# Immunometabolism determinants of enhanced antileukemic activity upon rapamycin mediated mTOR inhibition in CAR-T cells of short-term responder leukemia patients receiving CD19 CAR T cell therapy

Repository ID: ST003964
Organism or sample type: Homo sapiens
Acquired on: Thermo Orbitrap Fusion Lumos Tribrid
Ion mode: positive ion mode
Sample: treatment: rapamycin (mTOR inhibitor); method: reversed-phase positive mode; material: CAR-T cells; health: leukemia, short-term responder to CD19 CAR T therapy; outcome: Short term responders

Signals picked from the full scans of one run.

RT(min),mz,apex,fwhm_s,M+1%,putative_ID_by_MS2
14.69,787.6041,7.1e6,90,-,
14.70,268.0825,1.4e7,4,15,
14.71,786.6005,1.4e7,93,-,PC 36:2; C44H84NO8P [M+H]+
14.71,139.9879,4.6e6,33,-,
14.84,339.2893,6.7e6,5,19,C21H39O3+
14.84,321.2790,2.5e6,6,24,C21H37O2+
14.86,124.0868,1.1e7,2,-,
14.88,338.3419,3.5e6,9,23,C22H44NO+
14.90,228.2324,7.4e6,5,18,C14H30NO+
14.93,111.0202,8.9e6,88,-,
14.94,122.0964,6.5e7,42,-,C8H12N+
14.96,688.5207,2.1e6,6,33,
14.97,644.4945,3.3e6,6,38,
14.97,756.5539,2.5e6,43,46,C42H78NO8P [M+H]+
14.98,600.4685,3.8e6,5,32,
15.00,556.4420,5.1e6,5,32,
15.02,512.4157,5.3e6,5,33,C26H58NO8+
15.03,468.3895,5.4e6,5,32,C24H54NO7+
15.04,774.5642,8.4e6,58,-,
15.05,424.3636,4.8e6,5,29,
15.05,380.3372,2.5e6,5,25,
15.09,775.5677,3.9e6,50,-,
15.13,268.2456,5.7e6,48,-,
15.18,371.1012,1.3e7,4,26,
15.18,463.1307,1.3e7,4,41,
15.18,297.0827,1.2e7,4,17,
15.18,223.0639,1.1e7,4,-,
15.18,480.1572,8.7e6,4,37,
15.18,445.1202,7.2e6,5,39,
15.18,111.0202,7.0e6,5,-,
15.18,248.0590,4.1e6,4,-,
15.18,281.0511,3.5e6,4,-,
15.18,149.0449,2.2e6,4,-,
15.19,299.0620,6.8e6,4,21,
15.19,355.0700,5.2e6,7,35,
15.19,322.0779,2.9e6,4,-,
15.19,429.0887,2.3e6,9,44,
15.25,702.2135,2.9e7,7,67,
15.25,664.4573,2.3e7,24,24,
15.25,680.4804,8.7e6,24,-,C42H67NO4P+
15.26,311.2948,3.2e6,9,24,
15.28,702.5362,2.2e6,7,55,
15.29,658.5104,3.6e6,7,50,
15.32,637.3055,3.0e7,4,34,
15.32,654.3323,1.1e7,4,33,
15.32,614.4840,5.6e6,6,37,
15.32,682.3632,2.7e6,4,41,
15.33,570.4577,9.3e6,6,32,C29H64NO9+
15.34,122.0964,9.9e7,24,-,C8H12N+
15.34,526.4315,1.5e7,5,28,
15.36,663.4539,4.6e7,25,-,
15.36,482.4052,1.6e7,5,31,
15.36,708.5115,1.3e7,21,52,
15.36,607.3912,2.7e6,24,48,
15.37,681.4838,3.8e6,24,-,
15.38,438.3791,1.3e7,6,29,C23H52NO6+
15.38,139.9879,4.7e6,24,-,
15.38,350.3265,2.3e6,7,-,
15.38,379.3207,2.2e6,11,-,
15.38,394.3528,6.1e6,6,25,C21H48NO5+
15.42,522.5974,2.9e6,5,-,
15.43,124.0868,2.5e7,2,-,
15.46,111.0202,1.0e7,28,-,
15.49,426.3945,2.7e6,8,29,
15.49,363.3259,2.4e6,8,-,
15.50,381.3364,6.2e6,7,27,C24H45O3+
15.50,630.1741,2.8e6,4,-,
15.50,398.3630,2.4e6,6,-,
15.52,139.9878,5.7e6,8,-,
15.52,100.5099,2.4e6,59,-,
15.53,112.0179,4.6e6,42,-,
15.53,184.9856,4.3e6,52,-,
15.53,111.0804,2.4e6,144,-,C7H11O+
15.56,179.1067,2.5e6,184,-,C11H15O2+
15.57,850.2506,1.4e7,11,86,
15.57,122.0989,2.2e6,9,-,
15.60,270.2792,7.5e6,4,18,C17H36NO+
15.62,256.2636,8.3e6,4,16,
15.62,139.9879,5.6e6,21,-,
15.62,628.5000,2.4e6,7,-,
15.64,584.4734,3.5e6,6,37,
15.64,360.2382,2.2e6,69,-,
15.65,364.2331,4.2e6,67,-,C17H34NO7+
15.66,123.0804,1.3e7,115,11,C8H11O+
15.66,540.4471,5.3e6,6,29,
15.66,118.0651,2.2e6,161,-,
15.67,290.1601,2.4e6,100,-,
15.68,144.9822,7.1e7,5,5,
15.68,496.4208,7.4e6,6,32,C26H58NO7+
15.68,998.2877,3.7e6,25,94,
15.68,306.1914,2.2e6,75,-,
15.69,452.3946,8.7e6,5,27,
15.69,111.0202,8.6e6,5,-,
15.71,146.9803,3.2e7,5,5,
15.71,408.3685,4.7e6,6,40,
15.71,121.9662,3.4e6,5,-,
15.71,1000.2868,3.3e6,25,-,
15.71,103.9554,2.7e6,5,-,
15.75,554.1758,7.4e7,3,49,
15.75,371.1011,6.2e7,3,29,
15.75,355.0700,2.3e7,3,27,
15.75,223.0639,9.1e6,4,-,
15.75,582.2073,7.6e6,4,51,
15.75,537.1496,6.6e6,3,44,
15.75,248.0590,5.3e6,4,-,
15.75,519.1388,4.0e6,5,53,
15.75,445.1201,3.3e6,4,40,
15.75,299.0620,2.5e6,5,-,
15.75,297.0828,2.2e6,3,-,
15.76,124.0868,3.1e7,2,-,
15.76,550.6285,1.1e7,6,44,
15.78,111.0202,7.2e6,2,-,
15.79,130.1590,2.4e6,100,-,
15.83,647.4225,3.9e6,9,45,
15.83,390.2488,2.2e6,54,-,
15.84,350.2174,2.2e6,64,-,
15.86,169.0859,3.3e6,192,-,C9H13O3+
15.86,123.0997,1.2e7,55,-,
15.86,202.2165,3.8e6,107,-,C12H28NO+
15.86,404.2645,2.5e6,75,-,C20H38NO7+
15.90,183.1017,2.4e6,155,-,
15.91,926.2685,8.5e6,12,-,
15.91,928.2670,2.7e6,12,-,
15.94,924.2697,1.0e7,13,89,
15.95,927.2679,4.5e6,13,-,
15.95,704.1930,3.6e6,4,58,
15.95,459.2658,2.8e6,5,23,
15.95,353.3414,2.5e6,9,28,
15.95,392.2644,2.2e6,59,-,
15.98,318.1913,4.1e6,104,-,C15H28NO6+
15.98,346.2224,3.1e6,85,-,C17H32NO6+
15.98,376.2330,2.7e6,82,-,C18H34NO7+
15.98,380.2279,2.6e6,77,-,C17H34NO8+
15.98,139.0753,2.5e6,175,-,C8H11O2+
15.98,392.2280,2.4e6,118,26,
15.98,408.2594,2.4e6,56,-,
15.99,352.2330,4.1e6,52,-,C16H34NO7+
15.99,334.2225,2.2e6,57,-,
16.01,420.2595,2.5e6,73,-,C20H38NO8+
16.01,302.1965,2.4e6,65,-,
16.03,138.0913,2.7e7,63,-,C8H12NO+
16.03,334.1861,2.2e6,103,-,
16.05,455.3347,2.1e6,5,-,
16.06,123.0803,1.4e7,53,-,C8H11O+
16.06,336.2018,3.7e6,129,-,C15H30NO7+
16.06,121.1012,2.7e6,159,-,C9H13+
16.06,332.2069,2.4e6,76,-,
16.06,324.2018,2.3e6,93,-,
16.06,348.2017,2.1e6,66,-,
16.07,122.0964,1.4e8,66,-,C8H12N+
16.07,137.0961,3.9e6,174,-,C9H13O+
16.07,274.1650,2.3e6,114,-,
16.08,362.2174,3.0e6,103,23,C17H32NO7+
16.08,320.2069,2.7e6,90,-,
16.15,426.3947,3.1e6,5,-,C26H52NO3+
16.15,118.1226,2.4e6,93,-,C6H16NO+
16.16,423.3837,4.3e6,6,31,C27H51O3+
16.23,645.4664,3.3e6,5,70,
16.23,667.4794,2.2e6,6,103,
16.25,623.4529,4.1e6,5,72,
16.26,601.4402,4.4e6,6,60,
16.28,579.4266,4.8e6,5,61,
16.29,557.4137,3.9e6,6,73,
16.32,535.4001,2.7e6,5,61,
16.36,124.0869,3.8e7,5,-,
16.37,628.1947,7.5e7,5,58,
16.37,371.1011,1.6e7,5,30,
16.37,355.0699,1.2e7,5,26,
16.37,445.1201,6.1e6,4,38,
16.37,656.2259,4.8e6,5,56,
16.37,223.0639,4.2e6,5,-,
16.37,429.0888,3.0e6,4,29,
16.37,284.2948,2.6e6,5,-,
16.37,633.1499,2.6e6,5,59,
16.37,248.0590,2.5e6,5,-,
16.40,647.4221,2.3e6,8,-,
16.42,247.1667,4.1e6,93,-,C12H19N6+
16.42,537.5353,3.6e6,12,35,
16.47,122.0964,1.2e8,2,-,C8H12N+
16.47,138.0913,2.6e7,2,-,C8H12NO+
16.50,122.0964,1.3e8,5,-,C8H12N+
16.51,1146.3234,2.2e6,29,113,
16.53,138.0913,2.7e7,5,-,C8H12NO+
16.54,123.1002,9.3e6,5,6,
16.58,665.4325,4.9e6,6,48,
16.58,1072.3054,2.7e6,23,-,
16.58,1148.3220,2.3e6,36,70,
16.61,778.2122,2.1e6,6,78,
16.64,461.2357,2.1e6,37,-,
16.66,138.0913,2.8e7,7,-,C8H12NO+
16.66,397.1834,2.8e6,38,-,
16.67,313.1626,4.9e6,39,-,
16.67,369.1884,4.7e6,36,-,
16.67,1073.3059,2.8e6,23,-,
16.69,409.2201,2.2e6,42,-,
16.69,501.2670,2.1e6,37,-,
16.70,483.2565,2.4e6,39,-,
16.70,499.2514,2.1e6,39,-,
16.71,311.1469,5.2e6,40,-,
16.71,393.2977,3.6e6,7,26,
